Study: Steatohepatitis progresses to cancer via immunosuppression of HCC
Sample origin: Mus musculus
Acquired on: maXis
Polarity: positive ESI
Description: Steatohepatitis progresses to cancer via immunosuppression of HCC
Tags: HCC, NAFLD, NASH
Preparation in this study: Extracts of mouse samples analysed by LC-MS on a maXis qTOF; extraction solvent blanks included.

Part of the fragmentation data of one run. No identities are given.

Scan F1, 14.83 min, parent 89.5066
> 50 %:
87.0040
≤ 15 %:
86.0057, 82.9965, 77.9991

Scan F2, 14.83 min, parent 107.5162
> 50 %:
93.0193, 86.0062
15–50 %:
105.0275, 97.9497, 95.0121, 90.0070, 87.0054, 84.0129, 77.0023
≤ 15 %:
104.8612, 104.0116, 96.0243, 94.0177, 91.9919, 86.0999, 75.0093

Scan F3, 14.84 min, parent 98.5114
> 50 %:
96.0086, 87.0038
≤ 15 %:
97.0084, 90.9464, 90.0099, 88.0034, 86.0052, 77.9990

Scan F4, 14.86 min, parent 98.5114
> 50 %:
96.0089, 87.0037
15–50 %:
77.9984
≤ 15 %:
97.0095, 95.0098, 90.9470, 88.0250, 88.0041, 86.0059, 82.9967

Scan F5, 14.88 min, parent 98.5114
> 50 %:
96.0084, 87.0041
15–50 %:
77.9975
≤ 15 %:
97.0105, 95.0111, 90.9465, 88.0053, 86.0054, 82.9945

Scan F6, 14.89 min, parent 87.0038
> 50 %:
87.0048
15–50 %:
84.0125, 82.9925, 77.0008, 75.0101

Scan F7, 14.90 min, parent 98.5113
> 50 %:
87.0035
15–50 %:
96.0087
≤ 15 %:
97.0077, 95.0117, 90.9473, 88.0052, 86.0073, 77.9997

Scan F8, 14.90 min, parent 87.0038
> 50 %:
87.0013, 84.0163, 76.9999
15–50 %:
75.0088

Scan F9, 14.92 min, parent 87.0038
> 50 %:
87.0047, 78.0025, 77.0004
≤ 15 %:
82.9793

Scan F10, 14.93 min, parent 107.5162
> 50 %:
95.0108, 86.0062
15–50 %:
93.0141, 87.0044, 77.0000, 74.9833
≤ 15 %:
104.0173, 97.9915, 97.9543, 95.1064, 94.9955, 94.9868, 93.9511, 90.9423, 90.0032, 84.0176, 80.9204

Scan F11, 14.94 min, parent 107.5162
> 50 %:
93.0199, 86.0072
15–50 %:
96.0054, 95.0123, 87.0004
≤ 15 %:
104.0155, 98.0095, 84.0137, 77.0029, 75.0089

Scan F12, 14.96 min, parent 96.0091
> 50 %:
87.0039
15–50 %:
96.0091
≤ 15 %:
90.9485, 86.0061, 85.0104, 82.9964, 77.9995

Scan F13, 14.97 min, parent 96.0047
> 50 %:
87.0037
15–50 %:
96.0086
≤ 15 %:
94.0660, 94.0138, 90.9494, 87.0290, 86.0067, 82.9988, 77.9995

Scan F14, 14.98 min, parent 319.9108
> 50 %:
295.8852, 267.8945, 249.8840
15–50 %:
296.8956, 296.3616, 290.9161, 272.8982, 272.8491, 231.8782, 194.0316, 180.8886, 177.8597, 164.8930, 159.9720, 110.9697
≤ 15 %:
308.9713, 299.8783, 284.8258, 279.8865, 279.0454, 278.7584, 277.8772, 276.8984, 268.8952, 265.9096, 263.9172, 255.8884, 132.9569

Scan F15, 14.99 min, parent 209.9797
> 50 %:
84.9596
15–50 %:
205.9499, 143.9975, 132.9562, 125.9891, 102.9686, 81.0680
≤ 15 %:
204.9936, 199.0059, 186.9437, 184.9879, 174.9669, 172.0456, 171.9659, 171.8559, 167.0734, 165.9645, 154.0093, 150.0660, 149.0714, 130.9613, 130.0858, 127.9768, 127.9529, 123.0792, 113.9614, 105.9444, 97.9719

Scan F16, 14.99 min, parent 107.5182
> 50 %:
87.0041
15–50 %:
96.0093
≤ 15 %:
105.0163, 99.9472, 97.9533, 95.0113, 90.9476, 86.0065, 77.9997, 77.0016

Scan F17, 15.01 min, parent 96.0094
> 50 %:
87.0041
15–50 %:
96.0092, 77.9989
≤ 15 %:
92.0159, 90.9463, 87.1185, 87.0755, 86.0050, 85.0057, 84.0160, 81.9384

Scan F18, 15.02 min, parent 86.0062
> 50 %:
86.0051, 77.0047
15–50 %:
74.9392
